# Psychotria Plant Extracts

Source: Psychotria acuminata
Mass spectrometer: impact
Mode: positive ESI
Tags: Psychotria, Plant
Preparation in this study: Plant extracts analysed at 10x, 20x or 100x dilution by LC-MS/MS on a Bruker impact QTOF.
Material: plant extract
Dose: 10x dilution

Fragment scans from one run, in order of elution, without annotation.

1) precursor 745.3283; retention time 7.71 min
{"mz": [146.062, 178.087, 188.071, 221.128, 279.112, 281.129, 351.169, 352.157, 376.167, 377.167, 408.190, 421.213, 433.176, 457.202, 463.185, 465.199, 743.292, 745.327],
 "intensity": [22, 30, 66, 35, 21, 57, 100, 25, 62, 21, 21, 21, 22, 20, 24, 26, 20, 41]}

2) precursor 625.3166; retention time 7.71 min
{"mz": [139.040, 140.043, 155.071, 158.099, 165.054, 167.076, 170.098, 212.111, 235.095, 256.103, 256.148, 278.122, 281.128, 320.120, 324.722, 352.157, 384.181, 385.182],
 "intensity": [26, 20, 19, 17, 21, 18, 51, 29, 17, 20, 19, 17, 17, 20, 16, 58, 100, 30]}

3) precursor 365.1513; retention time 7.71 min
{"mz": [117.072, 128.062, 143.075, 144.081, 145.086, 151.039, 168.088, 180.068, 207.081, 221.127, 223.087, 243.124, 249.061, 261.103, 281.136, 299.110, 303.118, 333.127],
 "intensity": [22, 14, 28, 100, 19, 13, 14, 20, 19, 16, 32, 14, 14, 13, 17, 14, 15, 17]}

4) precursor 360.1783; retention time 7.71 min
{"mz": [115.051, 129.056, 129.949, 135.042, 144.081, 145.082, 168.081, 169.078, 170.094, 180.060, 184.106, 221.107, 223.125, 231.020, 250.146, 251.153, 255.091, 256.135],
 "intensity": [15, 10, 10, 10, 100, 41, 22, 11, 15, 11, 11, 12, 15, 12, 21, 22, 10, 11]}

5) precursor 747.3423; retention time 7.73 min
{"mz": [139.040, 144.081, 146.060, 166.085, 178.086, 188.071, 221.127, 281.126, 351.135, 351.169, 352.155, 353.153, 365.150, 376.165, 381.180, 408.192, 744.310, 745.317],
 "intensity": [17, 18, 36, 22, 38, 100, 49, 19, 16, 38, 26, 23, 23, 54, 22, 38, 16, 21]}

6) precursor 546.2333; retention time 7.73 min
{"mz": [144.083, 170.098, 180.069, 182.100, 208.098, 221.109, 226.078, 250.148, 251.152, 261.131, 279.116, 281.131, 282.128, 289.057, 379.145, 392.159, 409.174, 491.214],
 "intensity": [100, 34, 22, 21, 17, 17, 18, 57, 29, 16, 27, 44, 20, 26, 28, 21, 16, 21]}

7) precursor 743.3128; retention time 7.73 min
{"mz": [144.080, 146.060, 178.086, 188.070, 221.129, 281.130, 319.143, 351.171, 352.155, 353.152, 376.166, 381.178, 408.191, 431.160, 463.183, 464.187, 465.202, 743.308],
 "intensity": [32, 34, 23, 65, 28, 42, 15, 74, 24, 17, 43, 22, 27, 43, 69, 31, 21, 100]}

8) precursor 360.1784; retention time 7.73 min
{"mz": [106.031, 115.054, 141.070, 143.075, 144.082, 145.083, 154.063, 156.084, 157.093, 168.078, 168.098, 170.097, 221.128, 247.125, 249.139, 263.152, 268.118, 275.144],
 "intensity": [14, 19, 14, 24, 100, 24, 22, 14, 14, 20, 14, 14, 14, 15, 24, 21, 15, 15]}

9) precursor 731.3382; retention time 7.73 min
{"mz": [144.081, 166.087, 221.128, 223.122, 281.129, 282.128, 307.143, 309.159, 321.155, 345.162, 351.165, 352.152, 363.166, 364.203, 381.180, 391.195, 419.198, 451.183],
 "intensity": [100, 6, 19, 8, 42, 8, 17, 22, 13, 7, 12, 8, 13, 17, 14, 8, 7, 8]}

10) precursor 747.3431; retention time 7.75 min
{"mz": [144.081, 146.061, 178.084, 188.071, 189.073, 221.129, 281.128, 282.116, 351.169, 352.170, 365.147, 376.164, 377.168, 381.179, 408.190, 465.199, 744.310, 745.315],
 "intensity": [24, 15, 12, 55, 10, 24, 13, 11, 100, 28, 13, 46, 11, 13, 24, 13, 17, 11]}

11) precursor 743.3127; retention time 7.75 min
{"mz": [144.081, 146.060, 178.085, 188.071, 221.129, 250.088, 281.129, 351.170, 352.171, 353.150, 365.146, 376.165, 381.181, 431.160, 463.186, 464.190, 465.198, 743.304],
 "intensity": [26, 11, 13, 24, 26, 12, 29, 100, 22, 13, 11, 34, 12, 21, 58, 13, 17, 45]}

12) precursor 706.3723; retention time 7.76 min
{"mz": [144.081, 145.084, 166.085, 254.139, 292.154, 307.145, 308.148, 309.160, 310.164, 321.163, 364.201, 365.203, 381.182, 422.205, 560.276, 702.331, 703.337, 704.347],
 "intensity": [100, 11, 5, 4, 5, 21, 8, 11, 29, 6, 12, 5, 5, 5, 6, 10, 38, 11]}

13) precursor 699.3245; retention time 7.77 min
{"mz": [144.081, 221.108, 250.147, 251.155, 263.155, 265.134, 266.137, 277.169, 279.113, 281.129, 282.132, 349.155, 350.158, 351.167, 419.197, 420.200, 421.208, 699.317],
 "intensity": [11, 10, 5, 7, 5, 19, 3, 5, 7, 69, 11, 15, 4, 4, 100, 26, 7, 37]}

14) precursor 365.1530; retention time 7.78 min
{"mz": [144.080, 154.066, 156.079, 170.096, 171.088, 183.091, 184.110, 195.089, 221.107, 245.104, 250.103, 258.093, 279.115, 281.126, 304.130, 305.128, 333.124, 334.126],
 "intensity": [40, 12, 17, 19, 16, 11, 16, 12, 20, 13, 11, 13, 12, 21, 12, 17, 100, 25]}

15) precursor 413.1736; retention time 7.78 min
{"mz": [95.049, 130.065, 139.039, 144.081, 154.066, 156.082, 168.084, 171.096, 172.091, 188.072, 192.085, 199.087, 221.110, 222.090, 250.086, 288.106, 331.101, 335.127],
 "intensity": [19, 18, 100, 21, 35, 23, 19, 32, 20, 31, 18, 51, 24, 19, 20, 21, 18, 24]}

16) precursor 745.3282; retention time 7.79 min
{"mz": [144.081, 188.072, 263.115, 281.130, 287.118, 307.143, 351.134, 376.166, 395.160, 396.162, 419.197, 421.213, 457.203, 465.203, 466.205, 559.234, 669.306, 745.318],
 "intensity": [18, 27, 15, 45, 30, 15, 20, 35, 50, 15, 15, 17, 16, 100, 27, 15, 23, 48]}

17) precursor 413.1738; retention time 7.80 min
{"mz": [118.062, 130.066, 139.039, 143.078, 144.080, 146.063, 154.065, 167.074, 171.089, 188.070, 196.080, 199.085, 206.093, 210.085, 248.069, 264.100, 276.071, 396.133],
 "intensity": [17, 34, 100, 23, 34, 33, 19, 19, 23, 19, 17, 54, 20, 21, 31, 19, 35, 20]}

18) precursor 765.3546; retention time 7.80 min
{"mz": [144.082, 145.083, 188.071, 221.128, 279.117, 281.130, 307.142, 322.170, 339.171, 351.128, 364.199, 365.145, 376.164, 409.198, 443.195, 465.203, 746.318, 763.341],
 "intensity": [100, 21, 18, 20, 15, 18, 20, 14, 44, 22, 41, 28, 92, 24, 17, 23, 14, 21]}

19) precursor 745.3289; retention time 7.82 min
{"mz": [144.081, 249.102, 263.083, 267.111, 281.129, 282.132, 287.119, 349.155, 363.170, 395.162, 419.197, 421.211, 465.202, 466.205, 641.311, 669.304, 670.306, 745.321],
 "intensity": [7, 5, 5, 8, 47, 12, 10, 6, 7, 14, 13, 13, 100, 29, 5, 12, 7, 24]}

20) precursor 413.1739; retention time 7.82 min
{"mz": [130.064, 139.039, 140.041, 144.081, 146.058, 153.051, 154.064, 165.058, 170.065, 188.071, 199.081, 221.077, 238.083, 248.071, 264.103, 273.074, 308.132, 363.135],
 "intensity": [22, 100, 20, 37, 32, 19, 22, 21, 23, 22, 18, 32, 21, 29, 21, 20, 20, 18]}

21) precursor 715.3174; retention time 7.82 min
{"mz": [221.108, 249.131, 251.079, 263.118, 281.129, 337.156, 349.157, 350.157, 421.209, 433.213, 435.191, 436.195, 437.202, 438.211, 683.283, 684.291, 702.348, 715.314],
 "intensity": [17, 10, 11, 16, 50, 12, 22, 15, 14, 10, 100, 51, 54, 10, 18, 11, 12, 28]}

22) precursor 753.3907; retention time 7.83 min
{"mz": [110.939, 144.080, 164.069, 171.095, 173.113, 186.095, 221.129, 268.173, 307.142, 309.158, 310.163, 321.160, 323.169, 351.165, 364.199, 367.154, 458.165, 657.903],
 "intensity": [8, 100, 14, 11, 8, 7, 14, 7, 12, 13, 12, 10, 18, 10, 45, 8, 7, 8]}

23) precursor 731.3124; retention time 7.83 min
{"mz": [144.081, 170.095, 178.086, 221.127, 279.116, 281.130, 282.134, 309.159, 321.156, 323.172, 335.171, 352.148, 364.202, 365.205, 381.180, 421.209, 451.185, 701.337],
 "intensity": [100, 8, 11, 15, 9, 45, 11, 17, 15, 7, 6, 6, 50, 6, 6, 11, 13, 10]}

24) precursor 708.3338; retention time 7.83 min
{"mz": [144.081, 145.084, 171.091, 279.156, 281.137, 292.156, 309.158, 310.161, 312.127, 314.143, 326.137, 337.149, 353.168, 368.146, 370.186, 381.184, 382.183, 593.304],
 "intensity": [100, 35, 15, 10, 22, 11, 16, 44, 14, 11, 22, 14, 12, 12, 12, 14, 13, 10]}

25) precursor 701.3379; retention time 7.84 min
{"mz": [144.081, 145.085, 221.126, 265.096, 279.111, 281.128, 282.129, 309.161, 349.155, 364.201, 377.184, 381.179, 419.197, 420.196, 421.213, 422.215, 699.308, 701.331],
 "intensity": [100, 6, 7, 7, 8, 62, 16, 8, 9, 14, 8, 7, 28, 10, 70, 20, 9, 46]}

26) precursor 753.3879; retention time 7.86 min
{"mz": [127.983, 143.073, 144.081, 166.086, 182.093, 185.109, 221.130, 281.130, 282.127, 289.133, 309.161, 310.165, 321.152, 323.179, 364.202, 365.208, 500.202, 510.114],
 "intensity": [13, 11, 100, 14, 13, 18, 23, 18, 18, 12, 24, 16, 13, 24, 35, 13, 16, 14]}

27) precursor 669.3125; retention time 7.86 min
{"mz": [271.124, 279.113, 280.115, 281.128, 282.133, 287.154, 315.149, 316.151, 317.129, 331.144, 345.161, 346.163, 347.166, 357.153, 359.173, 389.186, 390.189, 669.308],
 "intensity": [2, 21, 4, 16, 3, 2, 6, 3, 2, 2, 100, 24, 3, 3, 4, 35, 9, 2]}

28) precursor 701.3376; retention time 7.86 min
{"mz": [144.081, 145.082, 221.130, 279.112, 281.129, 282.130, 307.146, 309.159, 321.157, 349.152, 351.170, 364.197, 377.186, 419.196, 421.211, 422.216, 699.315, 701.333],
 "intensity": [100, 11, 10, 10, 65, 13, 16, 19, 9, 18, 13, 15, 17, 18, 66, 20, 14, 34]}

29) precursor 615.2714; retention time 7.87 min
{"mz": [109.030, 144.084, 175.048, 206.120, 210.116, 222.118, 248.968, 334.099, 352.165, 353.179, 362.183, 401.180, 401.237, 419.998, 464.243, 467.284, 551.205, 615.267],
 "intensity": [21, 19, 17, 27, 18, 17, 20, 17, 17, 18, 19, 41, 19, 17, 18, 18, 19, 100]}

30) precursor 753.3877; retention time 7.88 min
{"mz": [102.026, 144.081, 145.081, 221.130, 247.287, 281.130, 308.140, 309.158, 318.128, 321.154, 323.176, 352.174, 353.130, 364.203, 365.205, 381.186, 477.167, 571.718],
 "intensity": [12, 100, 37, 14, 11, 13, 10, 33, 13, 14, 31, 14, 11, 78, 19, 14, 13, 11]}

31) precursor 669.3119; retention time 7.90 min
{"mz": [144.082, 271.122, 279.113, 280.116, 281.129, 282.131, 285.137, 287.153, 315.150, 319.144, 320.150, 345.161, 346.163, 347.168, 357.161, 359.174, 389.187, 390.189],
 "intensity": [5, 6, 17, 4, 19, 4, 4, 4, 8, 3, 3, 100, 35, 5, 3, 4, 59, 13]}

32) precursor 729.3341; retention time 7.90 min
{"mz": [144.080, 206.083, 221.108, 222.110, 223.121, 249.102, 250.107, 279.113, 281.129, 282.132, 295.147, 333.122, 349.152, 350.162, 449.207, 450.208, 697.305, 729.328],
 "intensity": [6, 3, 100, 18, 3, 11, 3, 5, 84, 10, 3, 4, 14, 6, 17, 4, 5, 87]}

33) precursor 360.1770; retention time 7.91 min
{"mz": [116.054, 117.071, 130.065, 131.066, 141.054, 142.070, 144.081, 155.066, 156.069, 158.100, 170.095, 182.203, 236.064, 260.122, 261.916, 273.038, 274.134, 309.154],
 "intensity": [15, 19, 11, 19, 12, 11, 100, 12, 13, 12, 12, 13, 11, 12, 11, 12, 12, 12]}

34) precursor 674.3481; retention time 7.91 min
{"mz": [139.039, 144.084, 164.070, 246.152, 248.165, 259.177, 278.138, 279.142, 280.151, 281.125, 282.139, 291.208, 292.157, 292.215, 303.183, 327.113, 335.193, 399.171],
 "intensity": [29, 38, 26, 25, 24, 35, 96, 24, 43, 100, 28, 30, 78, 26, 31, 53, 30, 99]}

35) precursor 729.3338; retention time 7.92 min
{"mz": [144.081, 221.108, 222.111, 223.123, 249.102, 250.100, 279.115, 280.118, 281.128, 282.131, 333.122, 347.144, 349.154, 350.157, 417.174, 449.205, 450.212, 729.327],
 "intensity": [5, 92, 18, 5, 9, 5, 8, 3, 61, 14, 5, 3, 14, 5, 3, 14, 6, 100]}

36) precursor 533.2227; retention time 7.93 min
{"mz": [144.082, 170.095, 171.093, 180.080, 194.098, 221.108, 247.086, 247.124, 248.091, 262.097, 263.095, 274.096, 275.110, 282.128, 307.143, 457.202, 458.206, 501.188],
 "intensity": [21, 20, 25, 15, 15, 29, 67, 13, 16, 19, 13, 70, 54, 15, 46, 100, 38, 31]}

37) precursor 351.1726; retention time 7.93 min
{"mz": [115.054, 117.065, 130.065, 143.074, 144.081, 145.087, 168.081, 169.077, 170.098, 182.093, 205.086, 221.107, 222.106, 247.121, 249.136, 267.137, 281.129, 282.131],
 "intensity": [14, 13, 13, 14, 100, 16, 15, 13, 22, 11, 13, 52, 14, 13, 13, 10, 64, 11]}

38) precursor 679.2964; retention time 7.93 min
{"mz": [144.082, 281.128, 282.132, 310.107, 311.117, 313.092, 327.112, 328.117, 329.127, 330.137, 344.143, 344.193, 367.141, 399.169, 400.171, 401.176, 647.254, 679.289],
 "intensity": [5, 28, 7, 6, 11, 4, 19, 7, 9, 4, 5, 4, 6, 100, 34, 11, 12, 41]}

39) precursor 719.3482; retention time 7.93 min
{"mz": [144.081, 145.085, 170.102, 221.108, 225.106, 251.117, 265.097, 281.129, 282.129, 351.168, 352.158, 367.167, 377.193, 421.207, 422.205, 643.304, 687.311, 688.316],
 "intensity": [24, 9, 7, 10, 10, 13, 6, 100, 22, 13, 7, 7, 7, 17, 7, 6, 12, 7]}

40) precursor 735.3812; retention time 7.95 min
{"mz": [143.073, 144.082, 145.084, 178.087, 221.127, 222.125, 281.128, 282.132, 309.158, 321.158, 335.175, 339.174, 352.152, 364.201, 365.204, 366.206, 381.180, 395.196],
 "intensity": [3, 100, 11, 8, 22, 6, 9, 3, 8, 8, 4, 5, 8, 41, 11, 3, 9, 3]}

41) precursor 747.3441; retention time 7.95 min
{"mz": [154.087, 208.095, 211.095, 281.129, 282.133, 307.147, 351.133, 352.140, 365.148, 376.167, 377.164, 379.165, 408.190, 419.216, 465.197, 573.293, 713.305, 745.320],
 "intensity": [11, 17, 13, 33, 11, 11, 35, 12, 15, 100, 22, 29, 11, 10, 13, 12, 12, 15]}

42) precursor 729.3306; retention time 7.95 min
{"mz": [144.081, 170.098, 171.098, 221.106, 235.125, 249.101, 279.113, 281.127, 282.128, 309.163, 345.158, 349.150, 375.166, 389.184, 421.207, 449.195, 493.237, 729.324],
 "intensity": [22, 24, 9, 24, 12, 23, 30, 100, 10, 11, 9, 16, 31, 13, 14, 13, 9, 63]}

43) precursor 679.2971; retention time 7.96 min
{"mz": [144.081, 281.128, 282.132, 327.110, 328.118, 329.134, 331.143, 331.214, 332.146, 333.154, 367.151, 369.164, 399.172, 400.167, 401.186, 483.189, 657.639, 679.288],
 "intensity": [18, 57, 23, 29, 11, 32, 100, 10, 52, 15, 17, 11, 86, 48, 18, 12, 11, 50]}

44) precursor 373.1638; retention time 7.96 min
{"mz": [115.055, 116.061, 117.067, 143.074, 144.081, 145.084, 153.051, 168.079, 183.088, 207.087, 209.106, 219.090, 221.110, 235.092, 236.125, 263.078, 293.138, 305.108],
 "intensity": [13, 12, 32, 15, 100, 22, 13, 12, 11, 15, 12, 14, 23, 13, 15, 17, 14, 13]}

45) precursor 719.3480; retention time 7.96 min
{"mz": [144.080, 145.085, 170.094, 279.111, 281.128, 282.128, 324.195, 351.165, 352.174, 364.203, 365.150, 366.159, 378.187, 420.191, 421.212, 436.195, 701.340, 719.342],
 "intensity": [88, 10, 10, 14, 100, 19, 10, 13, 10, 14, 13, 13, 11, 14, 33, 12, 29, 38]}

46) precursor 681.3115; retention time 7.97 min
{"mz": [144.081, 188.069, 279.110, 281.128, 282.131, 299.117, 302.112, 315.111, 329.130, 331.143, 332.148, 369.156, 399.170, 401.186, 402.190, 649.270, 650.278, 681.308],
 "intensity": [29, 9, 11, 100, 30, 12, 11, 10, 15, 86, 22, 13, 28, 97, 22, 18, 14, 85]}

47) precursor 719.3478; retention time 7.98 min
{"mz": [144.082, 145.087, 221.126, 249.134, 279.109, 281.128, 282.131, 305.123, 309.152, 345.155, 377.186, 421.212, 422.219, 443.194, 701.331, 702.331, 717.320, 719.350],
 "intensity": [79, 27, 27, 15, 18, 69, 17, 21, 20, 18, 26, 100, 43, 24, 25, 20, 16, 74]}

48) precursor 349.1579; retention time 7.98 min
{"mz": [115.054, 130.065, 142.067, 143.073, 144.082, 145.086, 167.072, 168.080, 170.096, 221.108, 234.114, 235.122, 247.125, 248.128, 249.136, 279.109, 281.127, 282.130],
 "intensity": [6, 5, 5, 12, 100, 12, 5, 4, 7, 20, 5, 4, 14, 10, 4, 6, 29, 6]}

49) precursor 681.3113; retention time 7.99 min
{"mz": [144.081, 170.096, 221.108, 279.113, 281.129, 282.132, 315.111, 321.160, 329.128, 331.143, 332.146, 369.158, 399.173, 401.186, 402.190, 649.280, 650.284, 681.304],
 "intensity": [15, 6, 6, 6, 100, 19, 11, 6, 20, 21, 8, 15, 7, 84, 27, 21, 6, 50]}

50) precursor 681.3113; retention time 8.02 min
{"mz": [270.113, 279.111, 281.127, 282.135, 315.114, 321.161, 329.126, 330.134, 343.146, 345.162, 369.161, 399.168, 401.184, 402.188, 649.280, 651.292, 663.281, 681.308],
 "intensity": [9, 9, 100, 20, 16, 9, 30, 13, 8, 14, 17, 22, 99, 31, 14, 9, 10, 53]}

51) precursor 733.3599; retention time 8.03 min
{"mz": [144.082, 165.053, 209.068, 223.114, 227.080, 281.128, 307.138, 321.084, 331.099, 345.157, 359.104, 363.135, 364.201, 377.115, 381.183, 391.128, 409.140, 410.140],
 "intensity": [76, 15, 18, 15, 21, 16, 17, 18, 14, 18, 41, 19, 20, 55, 18, 100, 97, 18]}

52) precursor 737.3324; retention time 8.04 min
{"mz": [144.081, 145.084, 165.053, 221.130, 226.078, 227.082, 289.063, 289.094, 321.083, 339.098, 359.101, 364.200, 377.113, 381.179, 391.130, 409.139, 410.144, 737.323],
 "intensity": [74, 15, 28, 16, 17, 15, 26, 15, 20, 19, 35, 24, 71, 14, 100, 80, 42, 19]}

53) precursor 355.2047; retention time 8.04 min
{"mz": [144.081, 168.084, 170.096, 206.086, 208.101, 221.106, 222.111, 223.121, 255.115, 265.098, 267.114, 268.113, 277.165, 279.113, 281.127, 282.130, 323.168, 337.191],
 "intensity": [32, 20, 36, 19, 18, 47, 20, 23, 28, 25, 100, 22, 16, 52, 31, 27, 19, 24]}

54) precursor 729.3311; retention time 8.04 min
{"mz": [144.083, 165.897, 234.086, 245.114, 248.131, 249.140, 279.109, 281.127, 282.133, 303.112, 345.158, 346.161, 373.144, 375.178, 377.181, 389.186, 421.217, 606.103],
 "intensity": [16, 12, 12, 18, 16, 13, 26, 40, 16, 15, 100, 34, 14, 13, 68, 14, 20, 14]}

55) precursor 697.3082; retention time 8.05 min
{"mz": [144.082, 165.047, 235.121, 281.130, 282.145, 325.192, 345.159, 346.159, 347.128, 349.159, 351.167, 389.185, 421.213, 422.210, 567.284, 599.304, 633.265, 669.312],
 "intensity": [15, 14, 18, 51, 20, 41, 42, 18, 15, 37, 21, 23, 100, 19, 15, 47, 15, 15]}

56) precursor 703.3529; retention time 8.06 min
{"mz": [139.040, 144.081, 145.084, 281.130, 282.127, 309.160, 320.128, 332.172, 352.153, 353.154, 363.170, 364.199, 377.186, 381.181, 382.188, 421.213, 422.213, 701.336],
 "intensity": [11, 100, 14, 17, 6, 7, 5, 6, 24, 7, 10, 9, 7, 17, 9, 24, 11, 11]}

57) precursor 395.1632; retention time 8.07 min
{"mz": [130.069, 146.061, 147.062, 154.066, 167.076, 168.081, 169.089, 195.091, 204.080, 208.072, 208.092, 214.085, 221.105, 241.092, 263.115, 293.128, 317.119, 395.159],
 "intensity": [24, 23, 22, 56, 20, 100, 24, 25, 31, 20, 21, 32, 24, 21, 35, 29, 26, 21]}

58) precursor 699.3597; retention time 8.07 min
{"mz": [139.038, 144.080, 166.088, 221.132, 281.128, 309.154, 345.156, 349.154, 350.156, 351.167, 352.155, 363.169, 377.188, 381.183, 417.168, 421.211, 537.305, 699.352],
 "intensity": [14, 75, 14, 12, 53, 14, 33, 28, 14, 19, 34, 19, 12, 31, 13, 63, 38, 100]}

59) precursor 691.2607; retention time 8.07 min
{"mz": [222.074, 279.111, 297.110, 316.116, 318.842, 319.126, 343.108, 344.109, 365.146, 369.158, 370.170, 375.136, 376.139, 450.165, 568.202, 625.806, 654.313, 691.251],
 "intensity": [16, 15, 11, 11, 11, 11, 52, 18, 12, 49, 18, 17, 12, 15, 11, 16, 11, 100]}

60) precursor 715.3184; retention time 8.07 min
{"mz": [131.059, 144.077, 163.038, 183.158, 233.161, 239.119, 280.106, 281.129, 282.131, 290.336, 319.151, 331.136, 345.163, 349.152, 395.190, 433.172, 435.191, 713.291],
 "intensity": [24, 35, 20, 21, 20, 42, 23, 100, 25, 22, 21, 32, 64, 31, 25, 33, 28, 29]}

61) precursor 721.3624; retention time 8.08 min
{"mz": [144.081, 279.109, 281.128, 289.097, 301.094, 302.096, 303.108, 304.114, 311.179, 312.175, 341.129, 342.133, 351.166, 373.100, 373.151, 373.274, 374.156, 690.331],
 "intensity": [8, 8, 13, 3, 17, 7, 6, 3, 4, 3, 4, 3, 4, 3, 100, 3, 41, 3]}

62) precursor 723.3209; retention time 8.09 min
{"mz": [144.082, 279.113, 281.127, 289.091, 301.094, 302.097, 303.106, 319.143, 321.156, 341.127, 373.152, 374.154, 375.157],
 "intensity": [1, 6, 3, 1, 18, 3, 2, 1, 1, 3, 100, 24, 5]}

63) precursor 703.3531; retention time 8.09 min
{"mz": [144.081, 145.083, 170.095, 249.138, 281.128, 309.157, 319.140, 321.158, 322.164, 332.176, 349.147, 351.167, 352.157, 364.202, 381.178, 421.209, 422.213, 701.332],
 "intensity": [100, 8, 5, 9, 6, 6, 8, 4, 4, 4, 4, 18, 10, 10, 7, 5, 4, 6]}

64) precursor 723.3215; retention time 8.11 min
{"mz": [249.135, 267.108, 279.112, 281.125, 282.128, 284.146, 301.094, 302.094, 303.110, 311.173, 319.142, 341.126, 342.133, 351.169, 373.152, 374.154, 375.153, 391.162],
 "intensity": [1, 1, 8, 7, 2, 1, 22, 5, 4, 1, 2, 3, 1, 1, 100, 30, 4, 1]}

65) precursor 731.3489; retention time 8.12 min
{"mz": [144.080, 221.107, 222.111, 223.122, 279.113, 281.126, 282.132, 283.142, 349.155, 351.170, 353.090, 449.206, 547.239, 548.243, 699.316, 700.317, 729.329, 731.344],
 "intensity": [41, 100, 13, 24, 28, 24, 7, 13, 9, 10, 9, 12, 10, 6, 19, 8, 9, 66]}

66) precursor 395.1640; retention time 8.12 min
{"mz": [118.065, 144.082, 146.062, 154.067, 156.081, 167.070, 168.080, 169.086, 170.087, 178.047, 180.078, 188.070, 192.085, 194.092, 208.072, 214.089, 241.095, 395.160],
 "intensity": [16, 16, 15, 13, 34, 20, 100, 13, 14, 13, 30, 20, 13, 13, 18, 28, 15, 26]}

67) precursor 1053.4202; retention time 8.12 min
{"mz": [144.080, 145.089, 281.129, 318.122, 319.143, 335.140, 347.143, 350.162, 351.167, 352.156, 364.203, 373.147, 515.233, 599.290, 703.242, 704.256, 705.263, 1053.417],
 "intensity": [74, 15, 19, 15, 23, 16, 17, 100, 73, 15, 20, 19, 16, 38, 61, 22, 26, 20]}

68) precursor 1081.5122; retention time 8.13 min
{"mz": [144.076, 221.110, 279.115, 281.134, 283.146, 374.162, 449.190, 547.246, 629.180, 643.969, 699.306, 700.284, 700.321, 701.310, 731.346, 732.344, 733.349, 734.378],
 "intensity": [16, 19, 12, 15, 18, 10, 13, 13, 12, 10, 20, 16, 36, 15, 100, 60, 25, 11]}

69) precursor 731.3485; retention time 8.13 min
{"mz": [144.081, 145.084, 221.108, 222.111, 223.122, 251.118, 279.112, 280.117, 281.128, 282.130, 283.140, 349.156, 419.194, 449.204, 547.244, 699.314, 700.315, 731.341],
 "intensity": [42, 4, 100, 18, 12, 4, 14, 5, 29, 10, 8, 5, 6, 12, 10, 7, 5, 38]}

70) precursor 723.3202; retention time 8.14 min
{"mz": [130.065, 144.086, 180.073, 185.102, 190.058, 279.108, 281.127, 282.131, 301.094, 302.103, 303.109, 305.108, 319.137, 341.139, 364.199, 373.153, 374.156, 391.168],
 "intensity": [6, 8, 5, 5, 6, 9, 41, 10, 24, 7, 22, 6, 6, 6, 5, 100, 28, 7]}

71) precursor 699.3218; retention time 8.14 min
{"mz": [144.081, 206.076, 249.135, 250.138, 279.117, 281.127, 309.159, 332.173, 349.156, 350.158, 351.166, 352.156, 359.104, 381.180, 421.210, 445.213, 446.204, 699.312],
 "intensity": [100, 8, 16, 9, 9, 13, 10, 15, 13, 19, 14, 14, 8, 19, 15, 14, 17, 22]}

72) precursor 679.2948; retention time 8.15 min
{"mz": [221.106, 279.117, 281.127, 282.127, 309.097, 331.142, 341.131, 342.133, 343.146, 344.141, 345.168, 356.150, 399.171, 400.174, 401.184, 587.486, 651.290, 679.294],
 "intensity": [16, 24, 95, 28, 18, 43, 18, 26, 48, 12, 10, 13, 100, 34, 22, 10, 9, 34]}

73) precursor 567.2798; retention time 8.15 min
{"mz": [144.080, 204.102, 221.109, 222.103, 249.135, 266.080, 281.126, 315.146, 319.150, 345.164, 347.173, 348.173, 359.111, 385.192, 398.197, 465.216, 535.252, 567.274],
 "intensity": [15, 6, 17, 7, 8, 6, 6, 6, 6, 7, 12, 13, 6, 7, 9, 7, 8, 100]}

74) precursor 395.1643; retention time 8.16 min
{"mz": [130.066, 144.080, 146.061, 154.065, 156.080, 167.073, 168.081, 169.085, 170.093, 180.080, 188.069, 196.073, 208.075, 214.087, 236.069, 241.096, 250.088, 395.160],
 "intensity": [26, 16, 9, 46, 10, 13, 100, 16, 10, 23, 10, 13, 10, 42, 25, 24, 9, 13]}
